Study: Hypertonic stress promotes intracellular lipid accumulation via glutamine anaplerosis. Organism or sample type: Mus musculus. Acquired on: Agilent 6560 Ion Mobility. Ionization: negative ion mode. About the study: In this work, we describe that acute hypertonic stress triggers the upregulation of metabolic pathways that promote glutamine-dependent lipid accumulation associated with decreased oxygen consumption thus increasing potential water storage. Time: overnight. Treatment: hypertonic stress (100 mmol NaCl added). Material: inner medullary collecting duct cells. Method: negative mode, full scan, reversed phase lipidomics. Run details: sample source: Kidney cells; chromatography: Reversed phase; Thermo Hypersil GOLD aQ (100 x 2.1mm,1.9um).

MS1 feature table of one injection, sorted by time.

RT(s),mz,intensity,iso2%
940,265.0090,8.3e3,-
941,842.5980,2.1e4,-
941,731.7267,1.7e4,-
941,381.0005,1.5e4,-
941,263.0030,1.2e4,-
942,298.9966,1.7e4,-
942,284.9999,1.2e4,-
942,271.0055,1.0e4,-
942,806.6214,9.1e3,-
942,214.9960,8.6e3,-
943,772.6236,1.8e4,-
943,830.5956,1.6e4,-
943,817.5924,1.3e4,-
943,218.9879,9.8e3,-
943,901.6678,9.7e3,-
943,295.0170,9.2e3,-
943,786.5284,8.9e3,-
943,1089.0659,8.1e3,-
943,1063.0650,7.7e3,-
944,369.0028,1.6e4,-
944,875.6600,9.8e3,-
945,1013.0674,9.1e3,-
946,652.6251,1.4e4,-
946,317.0030,1.4e4,-
946,523.0223,1.3e4,-
946,219.0038,9.8e3,-
946,243.1600,9.0e3,-
947,345.0049,1.4e4,-
947,983.7311,1.3e4,-
947,229.1439,9.4e3,-
947,952.7371,8.9e3,-
947,873.6946,8.2e3,-
948,330.9977,1.7e4,-
948,304.9977,1.4e4,-
948,305.0205,1.2e4,-
948,848.6818,1.1e4,-
948,186.9997,9.5e3,-
949,276.9965,1.5e4,-
949,264.9950,1.4e4,-
949,463.0170,1.3e4,-
949,914.6672,9.4e3,-
950,1191.7798,2.0e4,-
950,1035.7624,1.3e4,-
950,1071.0701,9.5e3,-
950,1035.0666,8.9e3,-
950,694.9589,8.8e3,-
950,1019.0650,8.7e3,-
950,1057.0690,8.4e3,-
950,1055.0711,8.1e3,-
950,1065.0613,8.0e3,-
951,896.6740,1.9e4,-
951,1165.7633,1.6e4,-
951,337.0076,1.3e4,-
951,1039.0643,9.3e3,-
952,817.7961,1.7e4,-
952,242.9883,1.5e4,-
952,1012.7715,1.4e4,-
952,313.0060,1.4e4,-
952,294.9992,1.3e4,-
952,695.0350,1.3e4,-
952,1069.0707,8.9e3,-
952,1079.0660,8.1e3,-
952,1117.0667,7.6e3,-
953,814.6328,2.1e4,-
953,1244.9195,1.4e4,-
953,847.0524,1.2e4,-
953,873.0540,1.1e4,-
953,1043.0676,8.9e3,-
953,1061.0631,8.6e3,-
953,1075.0637,8.4e3,-
953,210.9999,8.4e3,-
954,254.9874,1.6e4,-
954,481.0120,1.4e4,-
954,349.0056,1.4e4,-
954,815.7848,1.2e4,-
954,266.9991,1.1e4,-
954,271.1908,8.7e3,-
954,1025.0670,8.6e3,-
954,1123.0682,7.5e3,-
955,938.6837,1.4e4,-
955,1194.9230,1.3e4,-
955,852.6155,1.2e4,-
955,219.0036,1.1e4,-
955,220.9845,9.2e3,-
955,222.9994,9.1e3,-
955,218.9879,9.0e3,-
955,1093.0668,8.2e3,-
956,244.9857,1.7e4,-
956,276.9957,1.7e4,-
956,245.0022,1.3e4,-
956,345.0022,1.3e4,-
956,255.0037,1.1e4,-
956,252.9906,9.6e3,-
956,905.8392,8.6e3,-
956,1073.0653,8.6e3,-
956,1071.0651,8.4e3,-
956,961.8721,8.0e3,-
956,1109.0709,7.5e3,-
957,286.9985,1.7e4,-
957,369.0078,1.6e4,-
